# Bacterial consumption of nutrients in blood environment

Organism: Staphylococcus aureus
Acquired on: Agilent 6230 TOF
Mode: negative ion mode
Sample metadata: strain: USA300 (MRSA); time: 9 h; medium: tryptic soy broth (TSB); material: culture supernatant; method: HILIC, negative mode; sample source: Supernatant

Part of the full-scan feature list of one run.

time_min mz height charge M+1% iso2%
5.65 238.086 1.1e4 - - -
5.65 1189.854 7.2e3 - - -
5.65 685.413 6.6e3 - - -
5.67 394.120 1.1e4 - - -
5.69 258.145 2.2e4 1 17 -
5.69 326.132 1.5e4 - - -
5.72 889.827 7.5e3 - - -
5.75 855.834 8.0e3 1 53 -
5.77 216.933 1.8e4 1 11 81
5.77 461.152 7.7e3 - - -
5.77 685.866 7.3e3 - - -
5.77 1059.797 7.0e3 - - -
5.77 1161.783 6.0e3 1 58 -
5.77 1195.776 5.8e3 - - -
5.79 719.858 8.3e3 1 50 -
5.79 787.846 8.0e3 1 52 -
5.79 991.810 6.5e3 - - -
5.79 1054.784 5.4e3 - - -
5.82 957.821 7.6e3 - - -
5.82 1127.787 6.0e3 1 71 -
5.84 753.853 7.6e3 - - -
5.87 756.948 5.3e3 - - -
5.89 1093.792 6.2e3 - - -
5.89 552.985 6.1e3 - - -
5.89 688.960 6.0e3 - - -
5.89 824.935 6.0e3 - - -
5.89 417.011 5.8e3 - - -
5.90 620.973 5.6e3 - - -
5.92 281.036 1.8e4 1 15 -
5.92 111.863 5.4e3 - - -
5.94 213.048 3.5e4 1 10 -
5.94 145.060 3.4e4 - - -
5.94 349.027 9.0e3 - - -
5.95 270.145 8.5e3 - - -
5.99 219.097 2.5e4 - - -
5.99 287.086 8.0e3 - - -
5.99 1175.833 6.6e3 - - -
5.99 355.073 5.4e3 - - -
6.02 257.075 1.2e4 - - -
6.04 189.087 2.8e4 1 13 -
6.04 325.063 7.4e3 - - -
6.04 950.357 6.3e3 - - -
6.05 295.140 3.3e4 - - -
6.05 882.369 6.1e3 - - -
6.05 1052.338 6.0e3 - - -
6.05 580.260 5.8e3 - - -
6.05 1018.344 5.3e3 - - -
6.07 1037.995 6.8e3 - - -
6.07 1039.864 6.6e3 - - -
6.07 1086.333 5.3e3 - - -
6.09 503.171 1.8e4 1 28 -
6.09 767.914 1.2e4 1 22 -
6.09 1138.438 9.8e3 1 66 32
6.09 265.129 9.1e3 - - -
6.09 551.319 8.9e3 1 39 -
6.09 971.876 7.4e3 - - -
6.09 746.393 7.3e3 - - -
6.09 571.160 7.0e3 - - -
6.09 780.388 6.9e3 - - -
6.09 444.891 6.9e3 - - -
6.09 427.976 6.6e3 - - -
6.09 678.406 6.0e3 - - -
6.09 549.168 5.7e3 - - -
6.09 984.350 5.6e3 - - -
6.10 699.926 1.2e4 - - -
6.10 835.901 1.0e4 - - -
6.10 903.888 9.9e3 1 23 -
6.10 359.989 9.5e3 - - -
6.10 296.141 7.9e3 - - -
6.10 631.939 7.0e3 - - -
6.10 814.383 6.6e3 - - -
6.10 916.364 6.5e3 - - -
6.12 199.069 3.1e4 - - -
6.12 292.001 1.7e4 - - -
6.12 157.022 8.5e3 - - -
6.14 88.040 3.2e4 - - -
6.14 345.120 9.5e3 - - -
6.14 335.045 8.8e3 - - -
6.14 267.063 7.5e3 - - -
6.14 1107.850 6.2e3 - - -
6.14 242.101 5.9e3 - - -
6.14 403.031 5.7e3 - - -
6.14 118.050 5.5e3 - - -
6.14 495.964 5.3e3 - - -
6.15 435.187 1.4e4 - - -
6.15 582.529 8.6e3 - - -
6.15 848.375 7.1e3 - - -
6.15 563.951 6.7e3 - - -
6.15 329.117 6.5e3 - - -
6.15 186.037 6.4e3 - - -
6.15 712.400 6.0e3 - - -
6.19 521.325 8.3e3 1 41 -
6.19 532.074 6.3e3 - - -
6.19 376.903 6.1e3 - - -
6.20 510.880 1.9e4 1 12 -
6.20 157.019 9.1e3 - - -
6.20 313.099 8.4e3 - - -
6.20 464.087 8.4e3 - - -
6.20 1021.636 6.7e3 - - -
6.20 609.557 5.7e3 - - -
6.22 505.331 1.5e4 1 44 -
6.22 374.905 1.5e4 - - -
6.24 102.956 3.4e4 - - -
6.24 328.111 2.7e4 - - -
6.24 581.525 2.1e4 - - -
6.24 170.943 1.6e4 - - -
6.24 134.045 1.6e4 - - -
6.24 86.986 1.4e4 - - -
6.24 850.819 1.0e4 - - -
6.24 352.161 8.9e3 - - -
6.24 699.476 8.3e3 - - -
6.24 172.941 6.9e3 - - -
6.24 196.025 5.7e3 - - -
6.25 646.855 2.1e4 - - -
6.25 187.964 2.0e4 1 23 -
6.25 129.975 1.9e4 - - -
6.25 396.099 1.7e4 - - -
6.25 442.893 1.7e4 - - -
6.25 782.831 1.5e4 - - -
6.25 312.105 1.1e4 - - -
6.25 617.877 6.8e3 1 51 -
6.25 784.830 5.6e3 - - -
6.25 355.138 5.3e3 - - -
6.27 136.982 1.7e4 - - -
6.27 65.999 1.3e4 - - -
6.27 220.072 1.2e4 - - -
6.27 380.090 9.9e3 - - -
6.27 648.853 7.5e3 - - -
6.27 251.101 7.1e3 - - -
6.27 182.982 6.8e3 - - -
6.27 240.089 6.4e3 - - -
6.27 745.481 5.4e3 - - -
6.29 61.988 2.3e4 - - -
6.29 104.953 1.4e4 - - -
6.29 177.066 1.2e4 - - -
6.29 180.053 8.9e3 - - -
6.29 362.202 7.1e3 - - -
6.29 512.878 7.0e3 - - -
6.29 583.883 6.7e3 - - -
6.29 240.928 5.8e3 - - -
6.29 571.496 5.5e3 1 50 -
6.30 84.009 9.9e3 - - -
6.30 580.866 8.5e3 - - -
6.30 154.974 8.3e3 - - -
6.32 714.843 1.8e4 1 25 37
6.32 248.039 1.4e4 - - -
6.32 57.976 1.2e4 - - -
6.32 403.162 9.0e3 - - -
6.32 137.968 6.4e3 - - -
6.32 986.795 5.9e3 - - -
6.32 301.105 5.8e3 - - -
6.34 649.512 2.7e4 1 45 13
6.34 578.868 2.3e4 - - -
6.34 651.871 7.9e3 1 53 -
6.35 197.962 8.1e3 - - -
6.37 1065.925 1.4e4 1 42 16
6.37 573.318 7.4e3 - - -
6.39 244.127 5.7e3 - - -
6.40 572.195 1.6e4 1 31 -
6.40 172.022 1.0e4 - - -
6.40 146.923 8.8e3 - - -
6.40 550.214 8.1e3 1 41 -
6.42 142.927 1.2e4 - - -
6.42 640.183 1.1e4 1 39 -
6.42 258.144 6.7e3 - - -
6.44 132.866 4.5e4 - - -
6.44 115.920 1.9e4 - - -
6.44 918.807 7.8e3 - - -
6.44 625.334 7.2e3 1 56 -
6.44 518.148 6.3e3 1 41 -
6.45 213.047 8.6e3 - - -
6.45 281.037 6.2e3 - - -
6.47 218.935 2.1e4 - - -
6.47 378.917 6.9e3 - - -
6.47 130.929 6.9e3 - - -
6.47 104.034 5.7e3 - - -
6.49 136.862 1.9e4 - - -
6.49 219.097 5.6e3 - - -
6.50 116.926 1.0e4 - - -
6.55 369.138 6.3e3 - - -
6.55 154.036 6.1e3 - - -
6.60 440.250 5.5e3 - - -
6.65 740.491 9.2e3 1 46 -
6.65 209.999 5.3e3 - - -
6.70 915.594 2.2e4 1 57 24
6.70 142.011 7.4e3 - - -
6.72 503.166 6.1e3 - - -
6.74 876.823 5.9e3 - - -
6.75 186.037 1.6e4 - - -
6.75 118.050 1.3e4 - - -
6.75 549.166 8.6e3 - - -
6.75 273.069 8.5e3 - - -
6.75 254.025 8.0e3 - - -
6.75 617.152 6.0e3 - - -
6.77 205.081 2.4e4 1 15 -
6.79 808.834 9.3e3 - - -
6.79 220.071 6.3e3 - - -
6.80 141.923 7.3e3 - - -
6.80 182.983 6.8e3 - - -
6.80 226.070 6.4e3 - - -
6.80 730.818 6.1e3 - - -
6.80 509.041 5.8e3 - - -
6.80 413.109 5.6e3 - - -
6.82 604.870 1.9e4 1 16 16
6.82 563.182 8.0e3 - - -
6.82 594.843 6.4e3 - - -
6.84 740.846 1.2e4 - - -
6.85 672.858 1.6e4 - - -
6.87 536.883 2.0e4 - - -
6.87 468.895 2.0e4 1 14 -
6.87 526.856 6.1e3 - - -
6.89 662.829 5.7e3 - - -
6.90 237.984 3.3e4 - - -
6.90 756.820 7.3e3 - - -
6.90 359.156 5.8e3 - - -
6.94 458.868 5.8e3 - - -
6.95 373.065 1.9e4 - - -
6.95 673.270 5.9e3 - - -
6.97 243.059 3.8e4 - - -
6.97 311.046 2.2e4 - - -
6.97 301.149 2.2e4 1 17 -
6.99 304.035 5.4e3 - - -
7.00 379.123 2.7e4 1 23 -
7.00 364.131 1.0e4 - - -
7.00 617.275 6.9e3 1 47 -
7.00 441.053 6.7e3 - - -
7.00 824.807 6.5e3 - - -
7.00 265.129 5.3e3 - - -
7.02 305.077 3.6e4 - - -
7.02 313.097 1.9e4 1 20 -
7.02 688.327 1.4e4 1 38 -
7.02 127.014 5.8e3 - - -
7.04 381.084 3.7e4 1 18 9
7.04 267.091 9.1e3 - - -
7.04 1037.999 6.3e3 - - -
7.04 280.092 6.1e3 - - -
7.05 279.070 3.4e4 - - -
7.05 154.974 7.4e3 - - -
7.05 652.369 5.7e3 1 51 -
7.07 400.908 2.4e4 1 11 12
7.07 211.082 2.2e4 1 16 -
7.07 345.176 1.4e4 - - -
7.07 666.346 1.2e4 1 41 -
7.07 688.832 9.7e3 - - -
7.07 226.078 7.7e3 - - -
7.07 165.075 7.3e3 - - -
7.07 306.080 6.3e3 - - -
7.07 756.315 6.1e3 1 55 -
7.07 413.163 5.7e3 - - -
7.09 332.920 2.5e4 - - -
7.09 405.139 1.9e4 - - -
7.09 552.857 1.3e4 - - -
7.09 349.168 1.2e4 - - -
7.09 620.844 1.1e4 - - -
7.09 718.374 9.6e3 1 44 -
7.09 704.806 7.8e3 - - -
7.09 772.795 7.4e3 - - -
7.09 442.171 6.1e3 - - -
7.09 303.165 5.4e3 - - -
7.09 449.236 5.3e3 - - -
7.10 420.149 3.1e4 1 28 -
7.10 337.150 2.6e4 1 22 -
7.10 511.256 2.1e4 1 29 12
7.10 650.387 1.8e4 1 35 -
7.10 306.155 1.7e4 - - -
7.10 484.870 1.3e4 - - -
7.10 1021.637 7.4e3 - - -
7.12 352.161 3.8e4 1 22 -
7.12 416.882 1.6e4 - - -
7.12 349.111 1.3e4 1 23 -
7.12 568.831 1.2e4 - - -
7.12 442.226 1.0e4 - - -
7.12 652.793 8.7e3 - - -
7.12 636.819 8.5e3 - - -
7.12 250.087 7.4e3 - - -
7.12 389.219 7.3e3 - - -
7.12 788.770 6.7e3 - - -
7.12 720.781 6.6e3 - - -
7.12 426.233 6.3e3 - - -
7.12 804.740 6.1e3 - - -
7.12 856.756 5.8e3 - - -
7.12 457.029 5.5e3 - - -
7.14 348.894 2.3e4 - - -
7.14 432.856 1.4e4 - - -
7.14 281.124 1.2e4 - - -
7.14 500.844 1.1e4 - - -
7.14 584.805 9.5e3 - - -
7.14 148.050 8.4e3 - - -
7.14 736.754 6.6e3 - - -
7.14 235.118 6.0e3 - - -
7.14 820.713 5.8e3 - - -
7.14 224.077 5.4e3 - - -
7.15 668.765 7.6e3 - - -
7.17 321.052 4.1e4 - - -
7.17 280.907 3.1e4 1 10 18
7.17 364.868 2.5e4 1 10 -
7.17 516.817 1.3e4 - - -
7.17 752.728 7.9e3 - - -
7.17 852.663 7.1e3 - - -
7.17 450.829 6.9e3 - - -
7.17 473.001 6.8e3 - - -
7.17 618.752 5.9e3 - - -
7.19 212.919 4.5e4 1 6 -
7.19 532.791 1.5e4 - - -
7.19 684.740 1.0e4 - - -
7.19 768.702 8.6e3 - - -
7.19 686.740 5.7e3 - - -
7.20 448.830 1.9e4 - - -
7.20 405.014 1.0e4 - - -
7.20 323.050 7.0e3 - - -
7.22 198.016 9.1e3 - - -
7.22 239.087 7.8e3 - - -
7.22 836.691 6.6e3 - - -
7.22 518.817 5.9e3 - - -
7.24 182.043 1.5e4 - - -
7.24 250.028 7.8e3 - - -
7.25 114.054 1.4e4 - - -
7.27 266.003 7.9e3 - - -
7.27 322.056 6.0e3 - - -
7.27 518.902 6.0e3 - - -
7.29 366.954 1.1e4 - - -
7.30 298.967 1.6e4 - - -
7.30 534.876 8.7e3 - - -
7.30 618.836 8.0e3 - - -
7.30 201.087 7.2e3 - - -
7.30 301.054 6.2e3 - - -
7.32 215.006 4.7e4 1 8 11
7.32 199.032 4.6e4 1 10 -
7.32 450.915 9.4e3 - - -
7.32 466.889 8.4e3 - - -
7.32 702.797 6.5e3 - - -
7.32 550.850 5.7e3 - - -
7.32 602.863 5.5e3 - - -
7.34 382.928 1.0e4 - - -
7.35 282.993 1.6e4 - - -
7.35 267.018 6.6e3 - - -
7.35 686.823 5.9e3 - - -
7.37 459.326 1.4e4 - - -
7.49 779.206 1.6e4 1 36 15
7.49 963.102 1.3e4 1 40 42
7.49 1047.064 7.0e3 1 54 53
7.50 665.213 3.5e4 1 28 9
7.50 879.141 2.3e4 1 34 28
7.50 863.167 1.6e4 1 36 21
7.50 701.192 8.9e3 1 33 49
7.50 785.152 6.5e3 1 30 63
7.52 947.128 1.2e4 1 39 -
7.52 1031.090 8.7e3 1 36 -
7.55 154.979 7.1e3 - - -
7.64 145.060 2.2e4 - - -
7.64 345.176 1.6e4 1 24 -
7.64 213.047 1.0e4 - - -
7.64 556.962 5.9e3 - - -
7.67 196.071 1.9e4 - - -
7.67 600.778 1.1e4 - - -
7.70 652.373 1.1e4 1 42 -
7.72 198.945 8.6e3 - - -
7.74 306.077 6.3e3 - - -
7.79 182.987 5.6e3 - - -
7.82 193.082 5.3e3 - - -
7.84 420.151 7.8e3 - - -
7.87 1021.636 7.5e3 - - -
7.87 488.975 6.2e3 - - -
7.89 791.332 6.4e3 1 51 -
7.89 936.622 5.9e3 - - -
7.90 702.713 5.4e3 - - -
7.92 366.867 7.3e3 - - -
7.92 266.930 5.6e3 - - -
7.92 1022.585 5.4e3 - - -
7.94 734.348 2.0e4 1 41 20
7.95 616.752 1.2e4 1 16 -
7.95 718.373 7.6e3 1 46 -
7.95 534.790 6.7e3 - - -
7.97 818.311 5.3e3 1 58 43
8.00 130.957 2.7e4 - - -
8.00 784.675 8.1e3 - - -
8.02 192.076 1.2e4 - - -
8.02 849.374 9.1e3 1 56 24
8.04 700.714 9.7e3 - - -
8.04 811.419 8.2e3 1 51 -
8.05 296.881 2.9e4 - - -
8.05 464.804 1.5e4 - - -
8.05 466.803 6.2e3 - - -
8.07 380.842 2.2e4 - - -
8.09 968.005 1.9e4 - - -
8.09 548.765 1.1e4 - - -
8.09 510.206 8.4e3 - - -
8.09 298.880 8.3e3 - - -
8.09 427.237 7.5e3 - - -
8.10 306.072 7.9e3 - - -
8.10 868.637 5.6e3 - - -
8.12 594.171 5.3e3 - - -
8.14 426.235 2.9e4 - - -
8.14 526.191 1.3e4 1 31 -
8.14 129.965 1.1e4 - - -
8.14 632.727 7.8e3 - - -
8.14 382.841 7.6e3 - - -
8.14 240.087 5.9e3 - - -
8.14 786.675 5.5e3 - - -
8.14 716.689 5.3e3 - - -
